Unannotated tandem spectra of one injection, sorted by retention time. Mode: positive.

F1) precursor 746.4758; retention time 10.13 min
| m/z | rel. int. |
|---|---|
| 184.0682 | 103 |
| 226.9408 | 42 |
| 603.5145 | 61 |
| 605.5360 | 74 |
| 606.5463 | 58 |
| 649.5068 | 31 |
| 697.4520 | 60 |
| 697.7849 | 51 |
| 698.1252 | 49 |
| 698.4625 | 30 |
| 698.7930 | 24 |
| 727.4620 | 47 |
| 744.8325 | 61 |
| 746.4836 | 999 |

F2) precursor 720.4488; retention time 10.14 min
| m/z | rel. int. |
|---|---|
| 158.9591 | 78 |
| 226.9437 | 280 |
| 243.9375 | 137 |
| 308.8993 | 62 |
| 330.8797 | 111 |
| 490.7952 | 65 |
| 540.7670 | 69 |
| 577.5036 | 167 |
| 578.5105 | 95 |
| 668.1014 | 79 |
| 668.4444 | 53 |
| 697.4509 | 999 |
| 697.7838 | 930 |
| 698.1141 | 707 |
| 698.4529 | 505 |
| 698.7733 | 110 |
| 717.1305 | 159 |
| 717.4571 | 106 |
| 717.7959 | 67 |
| 718.4280 | 61 |

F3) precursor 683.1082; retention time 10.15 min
| m/z | rel. int. |
|---|---|
| 158.9596 | 6 |
| 216.9170 | 5 |
| 226.9407 | 8 |
| 283.2540 | 10 |
| 309.2707 | 6 |
| 362.8150 | 6 |
| 374.2170 | 7 |
| 433.2656 | 6 |
| 490.3033 | 7 |
| 519.3172 | 6 |
| 646.4002 | 8 |
| 667.9179 | 7 |
| 679.4536 | 9 |
| 679.9061 | 6 |
| 680.4447 | 8 |
| 681.4296 | 6 |
| 683.1075 | 999 |

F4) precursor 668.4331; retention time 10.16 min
| m/z | rel. int. |
|---|---|
| 90.9752 | 10 |
| 158.9587 | 19 |
| 226.9453 | 54 |
| 264.2623 | 27 |
| 282.2709 | 7 |
| 283.2569 | 43 |
| 309.2704 | 27 |
| 310.2730 | 11 |
| 446.2773 | 8 |
| 447.2845 | 7 |
| 468.2775 | 8 |
| 666.4545 | 6 |
| 666.5881 | 17 |
| 668.4333 | 999 |

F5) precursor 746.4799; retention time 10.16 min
| m/z | rel. int. |
|---|---|
| 184.0682 | 58 |
| 226.9421 | 30 |
| 603.5171 | 49 |
| 604.5236 | 21 |
| 605.5350 | 60 |
| 606.5451 | 21 |
| 649.4979 | 19 |
| 683.1337 | 15 |
| 697.4446 | 35 |
| 697.7841 | 69 |
| 698.1221 | 24 |
| 698.4498 | 25 |
| 726.7918 | 24 |
| 727.1301 | 38 |
| 727.4647 | 25 |
| 743.4865 | 19 |
| 746.4817 | 999 |

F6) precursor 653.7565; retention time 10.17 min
| m/z | rel. int. |
|---|---|
| 107.9622 | 16 |
| 158.9612 | 62 |
| 216.9144 | 19 |
| 226.9439 | 97 |
| 242.9213 | 21 |
| 243.9362 | 37 |
| 255.2223 | 60 |
| 269.2405 | 57 |
| 283.2551 | 271 |
| 284.2600 | 29 |
| 297.2715 | 129 |
| 298.2769 | 34 |
| 311.2855 | 128 |
| 312.2844 | 29 |
| 634.0781 | 23 |
| 634.4121 | 21 |
| 634.8978 | 27 |
| 635.1440 | 29 |
| 635.3958 | 37 |
| 653.7573 | 999 |

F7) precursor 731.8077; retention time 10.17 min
| m/z | rel. int. |
|---|---|
| 90.9743 | 33 |
| 158.9579 | 33 |
| 184.0683 | 516 |
| 185.0686 | 28 |
| 226.9433 | 128 |
| 252.8670 | 28 |
| 320.8527 | 53 |
| 362.9192 | 30 |
| 388.8427 | 27 |
| 682.7713 | 44 |
| 683.1048 | 66 |
| 683.4443 | 28 |
| 683.7927 | 47 |
| 687.4061 | 30 |
| 712.1254 | 61 |
| 712.4589 | 96 |
| 712.8007 | 47 |
| 713.1297 | 32 |
| 715.4592 | 26 |
| 728.4748 | 39 |
| 729.1134 | 35 |
| 731.8051 | 999 |

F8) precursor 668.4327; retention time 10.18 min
| m/z | rel. int. |
|---|---|
| 117.0856 | 8 |
| 129.9850 | 5 |
| 158.9590 | 18 |
| 226.9438 | 33 |
| 240.9100 | 6 |
| 264.2614 | 25 |
| 265.9544 | 5 |
| 282.2715 | 5 |
| 283.2554 | 34 |
| 309.2715 | 14 |
| 310.2697 | 9 |
| 352.8299 | 6 |
| 381.2191 | 6 |
| 420.8101 | 5 |
| 468.2827 | 10 |
| 468.7932 | 7 |
| 563.3641 | 6 |
| 663.5516 | 5 |
| 665.4291 | 10 |
| 666.4785 | 8 |
| 666.5812 | 11 |
| 668.4323 | 999 |

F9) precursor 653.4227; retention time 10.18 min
| m/z | rel. int. |
|---|---|
| 107.9647 | 12 |
| 158.9581 | 29 |
| 226.9444 | 52 |
| 242.9134 | 10 |
| 243.9352 | 28 |
| 255.2206 | 11 |
| 269.2432 | 43 |
| 270.2389 | 10 |
| 283.2538 | 127 |
| 284.2554 | 24 |
| 297.2702 | 93 |
| 298.2701 | 12 |
| 311.2560 | 10 |
| 311.2861 | 53 |
| 311.9242 | 10 |
| 312.2879 | 21 |
| 634.8997 | 10 |
| 635.1475 | 19 |
| 635.4028 | 20 |
| 635.6404 | 13 |
| 653.4221 | 999 |

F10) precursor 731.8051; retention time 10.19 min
| m/z | rel. int. |
|---|---|
| 90.9741 | 17 |
| 158.9579 | 25 |
| 184.0672 | 364 |
| 185.0652 | 20 |
| 226.9479 | 93 |
| 265.9611 | 15 |
| 283.2570 | 19 |
| 320.8556 | 35 |
| 683.1141 | 38 |
| 683.4410 | 49 |
| 683.7686 | 17 |
| 687.4135 | 16 |
| 712.1353 | 19 |
| 712.4608 | 37 |
| 712.7950 | 15 |
| 729.4473 | 20 |
| 731.8055 | 999 |

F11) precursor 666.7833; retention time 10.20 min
| m/z | rel. int. |
|---|---|
| 90.9733 | 153 |
| 158.9588 | 581 |
| 186.1194 | 129 |
| 216.9135 | 139 |
| 226.9442 | 999 |
| 264.2597 | 394 |
| 265.2665 | 163 |
| 265.9535 | 127 |
| 282.2692 | 127 |
| 283.2569 | 269 |
| 284.2609 | 180 |
| 309.2658 | 242 |
| 310.2751 | 269 |
| 311.2915 | 139 |
| 312.2857 | 132 |
| 439.2690 | 131 |
| 447.2882 | 131 |
| 646.4041 | 150 |
| 663.4413 | 343 |

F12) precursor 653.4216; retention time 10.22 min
| m/z | rel. int. |
|---|---|
| 90.9728 | 11 |
| 107.9633 | 6 |
| 158.9609 | 17 |
| 226.9458 | 51 |
| 242.9202 | 10 |
| 243.9343 | 16 |
| 255.2226 | 12 |
| 269.2379 | 30 |
| 270.2455 | 8 |
| 283.2549 | 82 |
| 284.2572 | 23 |
| 297.2690 | 48 |
| 298.2714 | 8 |
| 311.2864 | 41 |
| 312.2863 | 13 |
| 389.2363 | 7 |
| 447.2852 | 7 |
| 635.1512 | 8 |
| 635.3990 | 10 |
| 650.4088 | 6 |
| 650.7363 | 8 |
| 653.4238 | 999 |

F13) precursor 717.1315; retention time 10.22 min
| m/z | rel. int. |
|---|---|
| 90.9734 | 22 |
| 158.9598 | 22 |
| 226.9444 | 88 |
| 243.9352 | 30 |
| 330.8763 | 25 |
| 398.8604 | 44 |
| 416.8741 | 24 |
| 420.8463 | 18 |
| 422.8115 | 18 |
| 466.8437 | 22 |
| 577.4995 | 24 |
| 578.5062 | 24 |
| 668.1025 | 26 |
| 668.4355 | 28 |
| 668.7675 | 28 |
| 697.4433 | 50 |
| 697.7791 | 34 |
| 698.1187 | 42 |
| 698.4549 | 18 |
| 715.4489 | 26 |
| 715.6273 | 26 |
| 717.1288 | 999 |

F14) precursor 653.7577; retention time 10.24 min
| m/z | rel. int. |
|---|---|
| 129.9849 | 6 |
| 158.9612 | 12 |
| 226.9460 | 37 |
| 242.9122 | 6 |
| 243.9315 | 12 |
| 255.2219 | 7 |
| 269.2381 | 23 |
| 283.2546 | 54 |
| 284.2589 | 9 |
| 297.2709 | 38 |
| 311.2868 | 47 |
| 312.2887 | 7 |
| 417.2548 | 8 |
| 446.2648 | 7 |
| 447.2793 | 7 |
| 634.9081 | 7 |
| 635.1704 | 10 |
| 635.4064 | 9 |
| 653.7575 | 999 |

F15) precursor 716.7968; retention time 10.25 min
| m/z | rel. int. |
|---|---|
| 158.9579 | 43 |
| 226.9448 | 119 |
| 308.8950 | 26 |
| 330.8756 | 16 |
| 348.8878 | 22 |
| 398.8687 | 25 |
| 466.8550 | 17 |
| 490.7985 | 23 |
| 577.5012 | 30 |
| 668.0913 | 58 |
| 668.4448 | 39 |
| 668.7672 | 37 |
| 669.0965 | 27 |
| 697.4501 | 20 |
| 697.7925 | 25 |
| 713.9702 | 16 |
| 716.7962 | 999 |

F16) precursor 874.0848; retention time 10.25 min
| m/z | rel. int. |
|---|---|
| 117.0922 | 7 |
| 158.9643 | 7 |
| 226.9455 | 27 |
| 362.9083 | 12 |
| 430.9044 | 9 |
| 447.2742 | 9 |
| 505.3220 | 10 |
| 558.7828 | 9 |
| 563.3679 | 6 |
| 621.3990 | 7 |
| 622.4089 | 6 |
| 679.4412 | 12 |
| 808.5623 | 29 |
| 809.5596 | 6 |
| 824.8487 | 8 |
| 853.5686 | 12 |
| 872.5765 | 14 |
| 874.0831 | 999 |

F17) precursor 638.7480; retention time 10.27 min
| m/z | rel. int. |
|---|---|
| 90.9726 | 11 |
| 158.9587 | 32 |
| 226.9443 | 44 |
| 227.9491 | 10 |
| 255.2271 | 48 |
| 256.2300 | 11 |
| 283.2557 | 128 |
| 284.2618 | 26 |
| 311.2884 | 44 |
| 312.2921 | 13 |
| 390.8398 | 12 |
| 424.2626 | 7 |
| 430.8433 | 8 |
| 623.6557 | 7 |
| 623.8862 | 10 |
| 624.1421 | 9 |
| 635.1483 | 23 |
| 635.4028 | 33 |
| 635.6485 | 22 |
| 638.7489 | 999 |

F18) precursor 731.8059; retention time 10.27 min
| m/z | rel. int. |
|---|---|
| 158.9611 | 17 |
| 184.0673 | 157 |
| 197.9679 | 11 |
| 216.9156 | 10 |
| 226.9450 | 81 |
| 320.8597 | 21 |
| 362.9134 | 14 |
| 683.4442 | 12 |
| 731.8060 | 999 |

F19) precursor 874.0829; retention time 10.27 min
| m/z | rel. int. |
|---|---|
| 129.9848 | 8 |
| 157.1172 | 7 |
| 158.9586 | 9 |
| 226.9445 | 41 |
| 265.9581 | 13 |
| 294.9311 | 7 |
| 362.9181 | 12 |
| 430.9000 | 10 |
| 505.3203 | 9 |
| 563.3591 | 10 |
| 621.3979 | 11 |
| 679.4515 | 7 |
| 749.4870 | 9 |
| 808.5581 | 29 |
| 809.5618 | 12 |
| 853.8874 | 7 |
| 872.5764 | 14 |
| 874.0821 | 999 |

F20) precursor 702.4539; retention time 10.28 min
| m/z | rel. int. |
|---|---|
| 90.9736 | 33 |
| 158.9600 | 138 |
| 226.9450 | 683 |
| 227.9479 | 41 |
| 265.9564 | 30 |
| 294.9292 | 32 |
| 362.9172 | 126 |
| 430.9051 | 41 |
| 653.4296 | 30 |
| 653.7531 | 57 |
| 654.0901 | 43 |
| 654.4173 | 23 |
| 682.6705 | 25 |
| 682.7910 | 26 |
| 682.9227 | 25 |
| 683.1026 | 44 |
| 683.4434 | 29 |
| 683.7750 | 22 |
| 698.9724 | 71 |
| 699.4694 | 55 |
| 702.4539 | 999 |

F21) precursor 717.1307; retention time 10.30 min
| m/z | rel. int. |
|---|---|
| 158.9595 | 7 |
| 164.9165 | 8 |
| 226.9433 | 52 |
| 242.9174 | 8 |
| 243.9354 | 12 |
| 330.8783 | 15 |
| 398.8649 | 9 |
| 466.8499 | 15 |
| 558.7908 | 9 |
| 577.4827 | 7 |
| 634.5330 | 8 |
| 668.4203 | 10 |
| 668.7550 | 7 |
| 669.0957 | 11 |
| 713.9576 | 7 |
| 715.3132 | 7 |
| 717.1298 | 999 |

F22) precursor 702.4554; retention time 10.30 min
| m/z | rel. int. |
|---|---|
| 90.9753 | 25 |
| 158.9591 | 90 |
| 184.0652 | 11 |
| 226.9448 | 429 |
| 227.9455 | 20 |
| 294.9303 | 23 |
| 362.9153 | 73 |
| 430.9019 | 30 |
| 653.4074 | 21 |
| 653.7538 | 12 |
| 654.1011 | 10 |
| 682.6847 | 34 |
| 682.7728 | 12 |
| 682.9579 | 10 |
| 683.1832 | 15 |
| 698.9655 | 60 |
| 699.4780 | 50 |
| 699.9764 | 14 |
| 700.4489 | 11 |
| 702.4545 | 999 |

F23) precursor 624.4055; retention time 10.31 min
| m/z | rel. int. |
|---|---|
| 226.9446 | 31 |
| 477.9753 | 34 |
| 539.9905 | 91 |
| 558.0009 | 37 |
| 622.0120 | 999 |
| 624.4053 | 132 |

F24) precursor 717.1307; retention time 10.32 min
| m/z | rel. int. |
|---|---|
| 158.9568 | 16 |
| 226.9442 | 62 |
| 243.9351 | 12 |
| 330.8747 | 13 |
| 348.8829 | 8 |
| 409.2542 | 8 |
| 466.8510 | 15 |
| 490.7974 | 12 |
| 540.7820 | 8 |
| 578.5014 | 12 |
| 717.1287 | 999 |

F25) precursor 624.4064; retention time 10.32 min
| m/z | rel. int. |
|---|---|
| 216.9173 | 21 |
| 226.9431 | 29 |
| 393.9572 | 27 |
| 455.9736 | 25 |
| 475.9813 | 22 |
| 477.9757 | 29 |
| 539.9904 | 109 |
| 557.9980 | 41 |
| 622.0121 | 999 |
| 624.4077 | 289 |

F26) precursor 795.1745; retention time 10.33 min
| m/z | rel. int. |
|---|---|
| 146.9784 | 49 |
| 184.0681 | 60 |
| 216.9143 | 35 |
| 226.9418 | 92 |
| 320.8558 | 63 |
| 746.4870 | 68 |
| 746.8231 | 46 |
| 775.8177 | 39 |
| 793.4224 | 34 |
| 793.5263 | 36 |
| 795.1774 | 999 |

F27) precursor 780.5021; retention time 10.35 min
| m/z | rel. int. |
|---|---|
| 146.9763 | 289 |
| 184.0679 | 166 |
| 216.9127 | 23 |
| 226.9461 | 50 |
| 577.5021 | 127 |
| 578.5048 | 41 |
| 597.4691 | 34 |
| 598.4818 | 30 |
| 599.4847 | 152 |
| 600.4891 | 60 |
| 702.4492 | 24 |
| 723.4753 | 219 |
| 724.4820 | 84 |
| 725.4756 | 27 |
| 731.4741 | 30 |
| 731.8066 | 58 |
| 732.1371 | 51 |
| 760.8219 | 30 |
| 777.5151 | 68 |
| 778.0222 | 26 |
| 780.4987 | 999 |

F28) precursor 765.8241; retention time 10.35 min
| m/z | rel. int. |
|---|---|
| 90.9718 | 51 |
| 158.9597 | 62 |
| 164.0018 | 40 |
| 184.0671 | 310 |
| 185.0711 | 57 |
| 186.0736 | 53 |
| 218.9147 | 53 |
| 226.9444 | 487 |
| 265.9547 | 38 |
| 362.9142 | 48 |
| 430.9012 | 46 |
| 623.4887 | 72 |
| 716.7877 | 71 |
| 717.1271 | 121 |
| 717.4508 | 75 |
| 746.1499 | 120 |
| 746.4819 | 97 |
| 746.8220 | 58 |
| 747.1459 | 39 |
| 762.1573 | 40 |
| 764.1891 | 35 |
| 765.8249 | 999 |

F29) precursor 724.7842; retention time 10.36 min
| m/z | rel. int. |
|---|---|
| 158.9618 | 45 |
| 226.9430 | 115 |
| 255.2267 | 78 |
| 283.2527 | 68 |
| 284.2505 | 56 |
| 320.8554 | 67 |
| 603.5153 | 42 |
| 702.1230 | 929 |
| 702.4526 | 999 |
| 702.6647 | 43 |
| 702.7878 | 673 |
| 703.1301 | 310 |
| 703.4681 | 120 |
| 703.7906 | 48 |
| 709.7849 | 46 |
| 721.4625 | 74 |
| 722.4540 | 110 |

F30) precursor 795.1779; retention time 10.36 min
| m/z | rel. int. |
|---|---|
| 90.9745 | 39 |
| 146.9783 | 40 |
| 158.9564 | 33 |
| 184.0712 | 46 |
| 216.9142 | 68 |
| 226.9499 | 43 |
| 252.8735 | 34 |
| 388.8379 | 36 |
| 457.2148 | 40 |
| 750.8136 | 48 |
| 751.1480 | 36 |
| 791.9860 | 34 |
| 793.4913 | 54 |
| 795.1771 | 999 |

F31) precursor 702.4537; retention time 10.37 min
| m/z | rel. int. |
|---|---|
| 90.9732 | 19 |
| 158.9594 | 58 |
| 226.9443 | 235 |
| 227.9495 | 7 |
| 294.9276 | 19 |
| 362.9159 | 35 |
| 389.2396 | 5 |
| 430.9004 | 15 |
| 682.4218 | 10 |
| 682.6816 | 6 |
| 698.8934 | 9 |
| 698.9712 | 41 |
| 699.3945 | 11 |
| 699.4730 | 16 |
| 699.9688 | 9 |
| 700.4091 | 9 |
| 702.4545 | 999 |

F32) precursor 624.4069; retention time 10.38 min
| m/z | rel. int. |
|---|---|
| 216.9158 | 24 |
| 226.9445 | 34 |
| 455.9718 | 27 |
| 475.9827 | 21 |
| 477.9730 | 49 |
| 539.9902 | 112 |
| 558.0020 | 40 |
| 622.0109 | 999 |
| 624.4062 | 639 |

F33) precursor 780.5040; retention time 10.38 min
| m/z | rel. int. |
|---|---|
| 86.0958 | 71 |
| 146.9510 | 21 |
| 146.9770 | 276 |
| 164.9878 | 38 |
| 184.0684 | 93 |
| 216.9142 | 41 |
| 226.9438 | 83 |
| 243.9349 | 33 |
| 389.2951 | 20 |
| 466.8494 | 24 |
| 577.5014 | 92 |
| 578.5076 | 34 |
| 597.4706 | 23 |
| 599.4891 | 94 |
| 600.4874 | 40 |
| 723.4708 | 140 |
| 724.4824 | 51 |
| 731.4643 | 23 |
| 732.1394 | 27 |
| 777.5197 | 24 |
| 778.5229 | 26 |
| 780.4978 | 999 |

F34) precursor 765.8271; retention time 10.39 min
| m/z | rel. int. |
|---|---|
| 158.9617 | 35 |
| 164.0059 | 33 |
| 184.0681 | 122 |
| 185.0706 | 59 |
| 218.9142 | 26 |
| 226.9445 | 286 |
| 294.9280 | 33 |
| 362.9190 | 32 |
| 623.4880 | 51 |
| 627.5135 | 20 |
| 717.1356 | 52 |
| 717.4615 | 56 |
| 717.8000 | 29 |
| 746.1445 | 32 |
| 746.8116 | 32 |
| 751.9740 | 19 |
| 763.4805 | 23 |
| 765.8271 | 999 |

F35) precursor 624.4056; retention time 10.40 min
| m/z | rel. int. |
|---|---|
| 226.9448 | 21 |
| 475.9797 | 27 |
| 477.9766 | 45 |
| 539.9885 | 114 |
| 558.0025 | 46 |
| 622.0104 | 999 |
| 624.4056 | 507 |

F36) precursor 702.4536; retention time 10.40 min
| m/z | rel. int. |
|---|---|
| 90.9748 | 21 |
| 117.0880 | 8 |
| 158.9603 | 46 |
| 226.9437 | 282 |
| 227.9455 | 12 |
| 294.9294 | 22 |
| 362.9178 | 33 |
| 363.9167 | 7 |
| 430.9012 | 15 |
| 437.2676 | 8 |
| 660.8984 | 10 |
| 682.6644 | 9 |
| 697.2255 | 7 |
| 698.9650 | 29 |
| 699.4713 | 24 |
| 699.9686 | 13 |
| 702.4526 | 999 |

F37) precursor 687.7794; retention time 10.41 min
| m/z | rel. int. |
|---|---|
| 90.9751 | 6 |
| 158.9592 | 5 |
| 226.9417 | 7 |
| 265.9519 | 6 |
| 409.2630 | 5 |
| 638.7595 | 6 |
| 671.6779 | 8 |
| 671.9279 | 8 |
| 672.1787 | 6 |
| 679.4470 | 6 |
| 685.4276 | 10 |
| 686.1424 | 6 |
| 687.7776 | 999 |

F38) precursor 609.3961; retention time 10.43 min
| m/z | rel. int. |
|---|---|
| 129.9843 | 17 |
| 158.9577 | 11 |
| 200.9433 | 8 |
| 226.9457 | 13 |
| 255.2249 | 11 |
| 265.9559 | 12 |
| 283.2581 | 16 |
| 389.2382 | 8 |
| 402.8000 | 10 |
| 609.3959 | 999 |

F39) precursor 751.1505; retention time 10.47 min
| m/z | rel. int. |
|---|---|
| 129.9857 | 15 |
| 146.9772 | 13 |
| 158.9605 | 22 |
| 226.9453 | 48 |
| 243.9314 | 15 |
| 361.2643 | 14 |
| 697.4506 | 13 |
| 702.4523 | 14 |
| 702.7808 | 16 |
| 751.1522 | 999 |

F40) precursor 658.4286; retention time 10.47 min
| m/z | rel. int. |
|---|---|
| 216.9160 | 19 |
| 226.9485 | 31 |
| 252.8676 | 15 |
| 269.2441 | 13 |
| 283.2551 | 67 |
| 284.2562 | 33 |
| 297.2625 | 20 |
| 298.2685 | 12 |
| 311.2874 | 16 |
| 312.2912 | 19 |
| 320.8566 | 12 |
| 609.7405 | 13 |
| 627.4114 | 15 |
| 638.4006 | 30 |
| 638.6556 | 31 |
| 638.9031 | 35 |
| 639.1606 | 23 |
| 655.5882 | 40 |
| 656.4288 | 12 |
| 656.5910 | 16 |
| 658.4279 | 999 |

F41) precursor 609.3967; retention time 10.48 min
| m/z | rel. int. |
|---|---|
| 129.9828 | 18 |
| 158.9573 | 10 |
| 200.9475 | 10 |
| 226.9447 | 11 |
| 265.9547 | 10 |
| 283.2537 | 6 |
| 311.2874 | 7 |
| 505.3180 | 7 |
| 609.3969 | 999 |

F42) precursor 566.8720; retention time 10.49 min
| m/z | rel. int. |
|---|---|
| 90.9741 | 234 |
| 158.9590 | 555 |
| 226.9442 | 999 |
| 227.9514 | 42 |
| 228.9505 | 22 |
| 294.9296 | 30 |
| 362.9126 | 32 |

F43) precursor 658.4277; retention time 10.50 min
| m/z | rel. int. |
|---|---|
| 90.9732 | 15 |
| 117.0885 | 9 |
| 158.9578 | 15 |
| 216.9113 | 7 |
| 226.9418 | 8 |
| 252.8731 | 9 |
| 283.2552 | 32 |
| 284.2579 | 22 |
| 297.2677 | 17 |
| 298.2724 | 11 |
| 311.2823 | 13 |
| 312.2880 | 16 |
| 320.8558 | 7 |
| 447.2780 | 7 |
| 638.4046 | 9 |
| 638.6572 | 9 |
| 638.9046 | 17 |
| 639.1589 | 8 |
| 655.5826 | 22 |
| 656.5917 | 8 |
| 658.4282 | 999 |

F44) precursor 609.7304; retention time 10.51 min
| m/z | rel. int. |
|---|---|
| 129.9791 | 6 |
| 158.9585 | 8 |
| 283.2531 | 12 |
| 389.2394 | 9 |
| 609.7310 | 999 |

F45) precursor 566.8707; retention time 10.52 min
| m/z | rel. int. |
|---|---|
| 90.9738 | 253 |
| 129.9855 | 34 |
| 158.9588 | 671 |
| 159.9626 | 24 |
| 226.9442 | 999 |
| 227.9454 | 28 |
| 228.9503 | 20 |
| 265.9567 | 25 |
| 362.9137 | 34 |

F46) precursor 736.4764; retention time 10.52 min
| m/z | rel. int. |
|---|---|
| 90.9741 | 20 |
| 124.9961 | 11 |
| 158.9576 | 42 |
| 184.0674 | 85 |
| 226.9145 | 12 |
| 226.9443 | 153 |
| 265.9561 | 21 |
| 362.9156 | 20 |
| 398.8604 | 10 |
| 420.8130 | 15 |
| 687.4343 | 14 |
| 687.7730 | 19 |
| 688.1182 | 11 |
| 697.4459 | 15 |
| 734.5423 | 11 |
| 736.4765 | 999 |

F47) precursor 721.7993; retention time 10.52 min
| m/z | rel. int. |
|---|---|
| 158.9594 | 45 |
| 216.9147 | 13 |
| 226.9444 | 161 |
| 242.9189 | 29 |
| 243.9360 | 18 |
| 265.9548 | 19 |
| 362.9191 | 16 |
| 379.8984 | 13 |
| 672.7741 | 15 |
| 673.1185 | 41 |
| 673.4393 | 35 |
| 673.7917 | 15 |
| 702.1072 | 15 |
| 702.4449 | 15 |
| 707.9418 | 15 |
| 718.7866 | 13 |
| 719.6976 | 12 |
| 719.9470 | 16 |
| 721.8006 | 999 |

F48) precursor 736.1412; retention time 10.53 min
| m/z | rel. int. |
|---|---|
| 90.9737 | 45 |
| 158.9589 | 61 |
| 184.0682 | 118 |
| 185.0775 | 11 |
| 226.9441 | 170 |
| 265.9523 | 24 |
| 362.9217 | 26 |
| 415.8537 | 14 |
| 430.9023 | 14 |
| 687.4376 | 13 |
| 687.7803 | 17 |
| 688.4458 | 13 |
| 719.4478 | 12 |
| 732.6204 | 20 |
| 734.5598 | 18 |
| 736.1396 | 999 |

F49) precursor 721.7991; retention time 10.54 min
| m/z | rel. int. |
|---|---|
| 90.9733 | 12 |
| 158.9608 | 29 |
| 216.9140 | 14 |
| 226.9462 | 139 |
| 242.9179 | 17 |
| 243.9307 | 24 |
| 265.9500 | 13 |
| 294.9311 | 14 |
| 672.7769 | 12 |
| 673.1072 | 31 |
| 673.4330 | 27 |
| 673.7708 | 15 |
| 702.1168 | 15 |
| 702.4434 | 13 |
| 708.1943 | 13 |
| 708.6884 | 14 |
| 718.9473 | 16 |
| 719.2126 | 17 |
| 719.4542 | 18 |
| 719.7763 | 13 |
| 719.9668 | 13 |
| 721.8005 | 999 |

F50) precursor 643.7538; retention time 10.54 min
| m/z | rel. int. |
|---|---|
| 158.9607 | 54 |
| 216.9186 | 51 |
| 226.9436 | 44 |
| 243.9358 | 24 |
| 255.2226 | 76 |
| 256.2250 | 27 |
| 283.2555 | 193 |
| 284.2599 | 75 |
| 311.2846 | 77 |
| 576.4814 | 69 |
| 577.4763 | 31 |
| 624.0726 | 24 |
| 624.4098 | 24 |
| 627.3851 | 39 |
| 627.6428 | 49 |
| 627.8926 | 30 |
| 640.5845 | 48 |
| 641.5682 | 46 |
| 643.7514 | 999 |

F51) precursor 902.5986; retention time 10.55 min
| m/z | rel. int. |
|---|---|
| 158.9601 | 20 |
| 216.9163 | 19 |
| 226.9441 | 149 |
| 362.9166 | 97 |
| 430.9006 | 46 |
| 902.5986 | 999 |

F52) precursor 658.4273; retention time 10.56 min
| m/z | rel. int. |
|---|---|
| 90.9715 | 5 |
| 158.9572 | 8 |
| 216.9120 | 11 |
| 226.9436 | 17 |
| 255.2206 | 5 |
| 269.2416 | 17 |
| 270.2427 | 8 |
| 283.2530 | 17 |
| 297.2715 | 8 |
| 298.2691 | 8 |
| 311.2827 | 10 |
| 312.2870 | 10 |
| 320.8503 | 8 |
| 389.2401 | 5 |
| 609.7245 | 7 |
| 638.6475 | 6 |
| 655.5827 | 14 |
| 658.4264 | 999 |

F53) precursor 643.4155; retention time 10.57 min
| m/z | rel. int. |
|---|---|
| 129.9825 | 14 |
| 158.9607 | 38 |
| 218.9118 | 14 |
| 226.9433 | 29 |
| 255.2240 | 64 |
| 265.9584 | 18 |
| 283.2546 | 153 |
| 284.2575 | 26 |
| 311.2876 | 53 |
| 312.2885 | 15 |
| 576.4706 | 30 |
| 577.4804 | 20 |
| 624.0756 | 37 |
| 627.4039 | 25 |
| 627.6407 | 15 |
| 640.5713 | 44 |
| 641.5714 | 35 |
| 643.4167 | 999 |

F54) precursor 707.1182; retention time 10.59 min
| m/z | rel. int. |
|---|---|
| 90.9745 | 15 |
| 158.9571 | 25 |
| 216.9133 | 21 |
| 226.9424 | 70 |
| 227.9471 | 15 |
| 265.9522 | 27 |
| 658.4194 | 21 |
| 658.7625 | 34 |
| 686.6683 | 11 |
| 686.9297 | 14 |
| 687.1874 | 13 |
| 687.7702 | 17 |
| 688.1004 | 10 |
| 704.5915 | 15 |
| 705.4755 | 18 |
| 705.6071 | 12 |
| 707.1165 | 999 |

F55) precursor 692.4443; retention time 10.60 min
| m/z | rel. int. |
|---|---|
| 129.9813 | 42 |
| 158.9573 | 111 |
| 216.9143 | 225 |
| 218.9113 | 80 |
| 226.9434 | 442 |
| 265.9489 | 63 |
| 309.2664 | 139 |
| 310.2703 | 39 |
| 352.8864 | 72 |
| 643.4099 | 49 |
| 643.7452 | 73 |
| 644.0844 | 51 |
| 672.7631 | 167 |
| 673.0922 | 130 |
| 673.4299 | 164 |
| 673.7608 | 46 |
| 674.9019 | 49 |
| 675.1616 | 61 |
| 675.4197 | 58 |
| 689.4061 | 43 |
| 692.4465 | 999 |

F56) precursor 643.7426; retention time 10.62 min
| m/z | rel. int. |
|---|---|
| 90.9732 | 6 |
| 107.9620 | 6 |
| 129.9796 | 6 |
| 158.9546 | 14 |
| 216.9127 | 10 |
| 226.9395 | 9 |
| 255.2192 | 13 |
| 256.2270 | 10 |
| 283.2494 | 54 |
| 284.2552 | 15 |
| 311.2784 | 15 |
| 312.2836 | 8 |
| 330.8726 | 6 |
| 390.8289 | 7 |
| 433.2617 | 6 |
| 458.8290 | 9 |
| 627.6473 | 9 |
| 640.0468 | 7 |
| 640.5602 | 18 |
| 641.5604 | 11 |
| 642.1490 | 6 |
| 643.7430 | 999 |

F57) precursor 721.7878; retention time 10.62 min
| m/z | rel. int. |
|---|---|
| 90.9729 | 7 |
| 158.9551 | 21 |
| 226.9417 | 69 |
| 243.9292 | 32 |
| 362.9066 | 7 |
| 432.2521 | 7 |
| 447.8841 | 8 |
| 558.7764 | 7 |
| 686.1884 | 6 |
| 686.4097 | 10 |
| 719.4547 | 7 |
| 721.7893 | 999 |

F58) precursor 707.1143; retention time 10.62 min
| m/z | rel. int. |
|---|---|
| 90.9719 | 7 |
| 129.9818 | 9 |
| 158.9567 | 30 |
| 216.9138 | 9 |
| 226.9414 | 46 |
| 227.9438 | 8 |
| 265.9527 | 16 |
| 362.9110 | 8 |
| 658.4230 | 15 |
| 658.7455 | 10 |
| 704.5894 | 19 |
| 704.7735 | 7 |
| 705.6030 | 14 |
| 707.1147 | 999 |

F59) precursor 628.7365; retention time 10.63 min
| m/z | rel. int. |
|---|---|
| 90.9724 | 17 |
| 158.9566 | 86 |
| 216.9124 | 21 |
| 218.9103 | 47 |
| 226.9422 | 75 |
| 255.2206 | 17 |
| 269.2350 | 32 |
| 283.2504 | 100 |
| 311.2809 | 23 |
| 370.3182 | 21 |
| 609.3888 | 30 |
| 609.7214 | 17 |
| 616.6283 | 32 |
| 626.5416 | 44 |
| 628.7331 | 999 |

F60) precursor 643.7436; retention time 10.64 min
| m/z | rel. int. |
|---|---|
| 90.9716 | 6 |
| 129.9774 | 6 |
| 158.9565 | 11 |
| 216.9119 | 8 |
| 226.9406 | 14 |
| 243.9381 | 6 |
| 255.2188 | 16 |
| 283.2491 | 51 |
| 284.2510 | 9 |
| 311.2838 | 11 |
| 390.8440 | 10 |
| 438.2692 | 6 |
| 489.3040 | 7 |
| 640.4163 | 6 |
| 640.5647 | 13 |
| 641.4185 | 6 |
| 641.5598 | 7 |
| 641.8949 | 11 |
| 642.1515 | 11 |
| 643.7438 | 999 |

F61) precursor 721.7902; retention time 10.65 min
| m/z | rel. int. |
|---|---|
| 90.9720 | 19 |
| 158.9573 | 27 |
| 216.9116 | 15 |
| 226.9422 | 121 |
| 242.9126 | 15 |
| 243.9337 | 17 |
| 265.9504 | 10 |
| 362.9060 | 13 |
| 621.4744 | 11 |
| 686.1960 | 9 |
| 692.0995 | 11 |
| 718.0270 | 8 |
| 719.4709 | 9 |
| 719.9542 | 8 |
| 721.7900 | 999 |

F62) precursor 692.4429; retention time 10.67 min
| m/z | rel. int. |
|---|---|
| 90.9730 | 13 |
| 129.9841 | 19 |
| 158.9579 | 38 |
| 216.9138 | 44 |
| 226.9417 | 56 |
| 265.9510 | 20 |
| 284.8998 | 10 |
| 309.2650 | 25 |
| 352.8844 | 25 |
| 354.8819 | 8 |
| 643.4055 | 10 |
| 643.7482 | 16 |
| 644.0764 | 14 |
| 674.9180 | 7 |
| 675.1672 | 19 |
| 675.4165 | 9 |
| 675.6726 | 7 |
| 689.4718 | 7 |
| 692.4438 | 999 |

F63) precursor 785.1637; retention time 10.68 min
| m/z | rel. int. |
|---|---|
| 86.0928 | 30 |
| 90.9720 | 28 |
| 146.9755 | 202 |
| 158.9570 | 29 |
| 184.0664 | 733 |
| 226.9412 | 178 |
| 243.9298 | 43 |
| 294.9256 | 43 |
| 398.8561 | 41 |
| 420.8364 | 39 |
| 466.8393 | 30 |
| 577.5009 | 84 |
| 578.5079 | 35 |
| 599.4785 | 162 |
| 707.4586 | 28 |
| 723.4655 | 117 |
| 724.4679 | 72 |
| 736.4606 | 34 |
| 736.8068 | 34 |
| 782.5349 | 184 |
| 783.5366 | 108 |
| 785.1620 | 999 |

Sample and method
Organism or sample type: Mus musculus
Instrument: impact
Preparation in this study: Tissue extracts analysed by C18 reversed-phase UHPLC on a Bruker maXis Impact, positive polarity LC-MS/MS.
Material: vagina
Method: C18 RP-UHPLC positive maXis Impact
Treatment: Candida colonization
Keywords: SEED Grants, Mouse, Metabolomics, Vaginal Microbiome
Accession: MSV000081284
